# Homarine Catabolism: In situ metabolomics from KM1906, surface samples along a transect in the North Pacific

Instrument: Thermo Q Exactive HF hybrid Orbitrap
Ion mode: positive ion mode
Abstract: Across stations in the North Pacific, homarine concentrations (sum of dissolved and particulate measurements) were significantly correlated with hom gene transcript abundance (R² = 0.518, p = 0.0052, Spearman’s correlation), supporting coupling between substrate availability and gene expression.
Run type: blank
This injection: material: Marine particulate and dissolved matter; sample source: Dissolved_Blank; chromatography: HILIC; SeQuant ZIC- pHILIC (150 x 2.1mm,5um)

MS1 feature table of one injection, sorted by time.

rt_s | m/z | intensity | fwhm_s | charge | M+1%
718 | 124.041 | 2.8e4 | 85 | - | -
718 | 360.150 | 2.6e4 | 71 | - | -
718 | 183.975 | 1.7e4 | 8 | - | -
719 | 357.880 | 2.9e4 | 24 | - | -
719 | 298.909 | 2.7e4 | 76 | - | -
719 | 151.112 | 1.6e4 | 12 | - | -
721 | 315.921 | 5.0e4 | 81 | - | -
721 | 353.906 | 3.6e4 | 38 | - | -
721 | 552.872 | 2.5e4 | 36 | - | -
721 | 193.095 | 2.3e4 | 106 | - | -
721 | 109.076 | 1.7e4 | 41 | - | -
721 | 101.116 | 1.6e4 | 7 | - | -
722 | 240.919 | 7.6e4 | 89 | - | -
722 | 148.061 | 2.9e4 | 22 | - | -
722 | 299.943 | 2.8e4 | 48 | - | -
722 | 236.055 | 2.0e4 | 14 | - | -
723 | 218.937 | 1.2e5 | 168 | - | -
723 | 275.928 | 5.8e4 | 76 | - | -
723 | 316.955 | 3.5e4 | 40 | - | -
723 | 234.040 | 3.1e4 | 17 | - | -
723 | 360.181 | 2.0e4 | 44 | - | -
723 | 143.011 | 1.8e4 | 39 | - | -
724 | 356.881 | 1.1e5 | 161 | - | -
724 | 457.880 | 2.3e4 | 17 | - | -
724 | 202.934 | 2.2e4 | 41 | - | -
724 | 253.946 | 1.6e4 | 38 | - | -
724 | 322.867 | 2.5e4 | 41 | - | -
724 | 479.864 | 2.5e4 | 40 | - | -
724 | 411.056 | 1.7e4 | 41 | - | -
725 | 380.859 | 2.7e4 | 43 | - | -
725 | 456.883 | 2.1e4 | 36 | - | -
725 | 318.028 | 1.8e4 | 13 | - | -
725 | 321.914 | 1.7e4 | 21 | - | -
725 | 131.163 | 1.6e4 | 39 | - | -
726 | 144.928 | 1.2e5 | 165 | - | -
726 | 176.103 | 2.1e4 | 15 | - | -
726 | 117.139 | 1.8e4 | 77 | - | -
727 | 168.029 | 7.2e4 | 14 | - | -
727 | 197.009 | 1.8e4 | 35 | - | -
727 | 250.892 | 1.7e4 | 22 | - | -
727 | 183.975 | 1.7e4 | 14 | - | -
728 | 203.956 | 7.1e4 | 86 | - | -
728 | 304.900 | 2.0e4 | 46 | - | -
728 | 482.837 | 1.8e4 | 23 | - | -
729 | 234.918 | 1.1e5 | 48 | - | -
729 | 77.039 | 2.8e4 | 18 | - | -
729 | 246.099 | 1.8e4 | 40 | - | -
729 | 84.045 | 1.6e4 | 12 | - | -
729 | 473.898 | 1.6e4 | 42 | - | -
729 | 304.248 | 1.6e4 | 33 | - | -
730 | 333.056 | 2.1e4 | 24 | - | -
730 | 139.050 | 1.7e4 | 91 | - | -
730 | 477.869 | 1.6e4 | 36 | - | -
730 | 140.107 | 1.6e4 | 44 | - | -
731 | 202.922 | 1.3e5 | 50 | - | -
731 | 422.870 | 2.6e4 | 41 | - | -
731 | 218.896 | 1.7e4 | 6 | - | -
731 | 125.082 | 1.6e4 | 17 | - | -
733 | 168.946 | 1.2e5 | 49 | - | -
733 | 274.910 | 3.7e4 | 27 | - | -
733 | 210.040 | 3.0e4 | 11 | - | -
733 | 129.957 | 2.2e4 | 83 | - | -
733 | 259.072 | 1.7e4 | 8 | - | -
734 | 186.944 | 4.0e4 | 49 | - | -
734 | 120.973 | 3.8e4 | 50 | - | -
734 | 211.993 | 2.2e4 | 11 | - | -
735 | 382.877 | 4.5e4 | 43 | - | -
735 | 136.950 | 3.7e4 | 86 | - | -
735 | 296.918 | 2.3e4 | 41 | - | -
735 | 294.877 | 2.0e4 | 41 | - | -
735 | 142.948 | 1.9e4 | 49 | - | -
735 | 301.885 | 1.8e4 | 42 | - | -
736 | 268.893 | 5.0e4 | 44 | - | -
736 | 304.937 | 2.1e4 | 51 | - | -
736 | 101.080 | 1.6e4 | 15 | - | -
737 | 134.045 | 2.0e4 | 20 | - | -
737 | 155.107 | 1.7e4 | 60 | - | -
737 | 73.085 | 1.6e4 | 9 | - | -
738 | 180.045 | 9.9e4 | 223 | - | -
738 | 136.076 | 1.6e4 | 7 | - | -
738 | 97.051 | 1.6e4 | 7 | - | -
739 | 235.081 | 1.8e4 | 21 | - | -
739 | 161.129 | 1.8e4 | 33 | - | -
741 | 233.056 | 3.0e4 | 44 | - | -
742 | 314.147 | 1.7e4 | 35 | - | -
743 | 545.111 | 4.4e4 | 19 | - | -
743 | 460.125 | 3.4e4 | 12 | - | -
743 | 629.093 | 2.8e4 | 14 | - | -
743 | 211.042 | 2.4e4 | 16 | - | -
743 | 755.044 | 1.8e4 | 16 | - | -
743 | 482.107 | 1.7e4 | 8 | - | -
743 | 97.017 | 1.7e4 | 13 | - | -
743 | 202.180 | 1.6e4 | 10 | - | -
744 | 483.110 | 1.1e5 | 14 | - | -
744 | 455.086 | 1.9e4 | 12 | - | -
744 | 183.102 | 1.7e4 | 21 | - | -
744 | 92.071 | 1.6e4 | 62 | - | -
744 | 459.094 | 1.6e4 | 10 | - | -
745 | 499.076 | 1.7e4 | 6 | - | -
745 | 304.248 | 1.7e4 | 22 | - | -
746 | 84.064 | 1.1e5 | 292 | - | -
746 | 434.138 | 9.1e4 | 16 | - | -
746 | 60.058 | 4.6e4 | 52 | - | -
746 | 495.116 | 2.7e4 | 11 | - | -
746 | 224.055 | 2.5e4 | 15 | - | -
746 | 179.064 | 1.9e4 | 44 | - | -
746 | 97.065 | 1.8e4 | 69 | - | -
746 | 138.055 | 1.6e4 | 21 | - | -
746 | 212.165 | 1.6e4 | 61 | - | -
747 | 433.103 | 5.9e4 | 14 | - | -
747 | 417.126 | 3.5e4 | 10 | - | -
747 | 89.042 | 3.2e4 | 11 | - | -
747 | 477.105 | 2.9e4 | 13 | - | -
747 | 815.285 | 2.6e4 | 13 | - | -
747 | 181.011 | 2.2e4 | 9 | - | -
748 | 400.222 | 5.9e4 | 16 | - | -
748 | 375.139 | 4.8e4 | 13 | - | -
748 | 398.125 | 3.9e4 | 17 | - | -
748 | 462.124 | 3.3e4 | 13 | - | -
748 | 418.160 | 3.1e4 | 20 | - | -
748 | 152.128 | 2.0e4 | 84 | - | -
748 | 505.093 | 1.8e4 | 10 | - | -
749 | 588.234 | 6.5e4 | 10 | - | -
749 | 726.347 | 5.3e4 | 11 | - | -
749 | 730.299 | 4.5e4 | 11 | - | -
749 | 649.109 | 3.7e4 | 16 | - | -
749 | 77.039 | 3.6e4 | 18 | - | -
749 | 455.123 | 2.3e4 | 12 | - | -
749 | 73.085 | 1.7e4 | 9 | - | -
749 | 188.128 | 1.7e4 | 27 | - | -
749 | 98.061 | 1.6e4 | 7 | - | -
749 | 206.045 | 1.6e4 | 9 | - | -
750 | 337.153 | 3.1e4 | 16 | - | -
750 | 392.117 | 2.2e4 | 13 | - | -
750 | 73.066 | 2.0e4 | 175 | - | -
751 | 515.163 | 4.5e4 | 10 | - | -
751 | 374.195 | 4.1e4 | 14 | - | -
751 | 537.145 | 2.8e4 | 7 | - | -
751 | 481.120 | 1.9e4 | 17 | - | -
751 | 156.077 | 1.8e4 | 64 | - | -
752 | 543.162 | 6.2e4 | 13 | - | -
752 | 627.145 | 2.3e4 | 7 | - | -
752 | 73.077 | 1.8e4 | 46 | - | -
752 | 170.154 | 1.6e4 | 27 | - | -
752 | 182.997 | 1.6e4 | 8 | - | -
753 | 520.176 | 3.0e4 | 10 | - | -
753 | 362.970 | 2.1e4 | 11 | - | -
753 | 105.034 | 2.0e4 | 23 | - | -
753 | 355.021 | 1.9e4 | 7 | - | -
753 | 352.909 | 1.7e4 | 6 | - | -
753 | 517.155 | 1.7e4 | 11 | - | -
754 | 227.082 | 2.6e4 | 12 | - | -
754 | 307.032 | 2.3e4 | 7 | - | -
754 | 346.066 | 2.1e4 | 9 | - | -
754 | 234.040 | 2.0e4 | 18 | - | -
755 | 311.057 | 6.5e4 | 10 | - | -
755 | 202.033 | 4.3e4 | 13 | - | -
755 | 226.047 | 3.8e4 | 12 | - | -
755 | 208.049 | 2.6e4 | 12 | - | -
755 | 193.095 | 2.1e4 | 17 | - | -
755 | 128.082 | 1.9e4 | 43 | - | -
755 | 416.373 | 1.8e4 | 30 | - | -
756 | 243.059 | 6.9e4 | 10 | - | -
756 | 333.039 | 5.5e4 | 10 | - | -
756 | 265.041 | 5.0e4 | 11 | - | -
756 | 260.055 | 4.3e4 | 16 | - | -
756 | 224.014 | 3.9e4 | 13 | - | -
756 | 107.086 | 1.9e4 | 158 | - | -
756 | 499.185 | 1.8e4 | 9 | - | -
756 | 305.040 | 1.6e4 | 7 | - | -
757 | 242.025 | 2.6e4 | 11 | - | -
757 | 248.030 | 2.1e4 | 18 | - | -
758 | 228.998 | 8.5e4 | 16 | - | -
758 | 162.998 | 5.5e4 | 10 | - | -
758 | 571.151 | 5.4e4 | 9 | - | -
758 | 549.170 | 4.8e4 | 9 | - | -
758 | 264.007 | 4.7e4 | 13 | - | -
758 | 544.214 | 2.5e4 | 10 | - | -
759 | 172.024 | 3.3e4 | 12 | - | -
759 | 329.979 | 2.4e4 | 12 | - | -
759 | 204.979 | 2.1e4 | 13 | - | -
759 | 361.028 | 2.0e4 | 7 | - | -
759 | 151.097 | 2.0e4 | 63 | - | -
759 | 420.332 | 1.8e4 | 62 | - | -
759 | 194.006 | 1.6e4 | 11 | - | -
759 | 390.964 | 1.6e4 | 22 | - | -
760 | 107.071 | 3.5e4 | 21 | - | -
760 | 184.980 | 3.2e4 | 13 | - | -
760 | 197.009 | 1.9e4 | 42 | - | -
761 | 258.021 | 3.8e4 | 12 | - | -
761 | 125.082 | 1.6e4 | 20 | - | -
762 | 127.025 | 1.3e5 | 14 | - | -
762 | 190.057 | 4.8e4 | 13 | - | -
762 | 293.031 | 2.9e4 | 11 | - | -
762 | 236.039 | 2.7e4 | 12 | - | -
762 | 232.968 | 2.1e4 | 15 | - | -
762 | 358.201 | 1.8e4 | 77 | - | -
762 | 411.056 | 1.7e4 | 21 | - | -
762 | 315.013 | 1.6e4 | 11 | - | -
763 | 215.988 | 4.1e4 | 12 | - | -
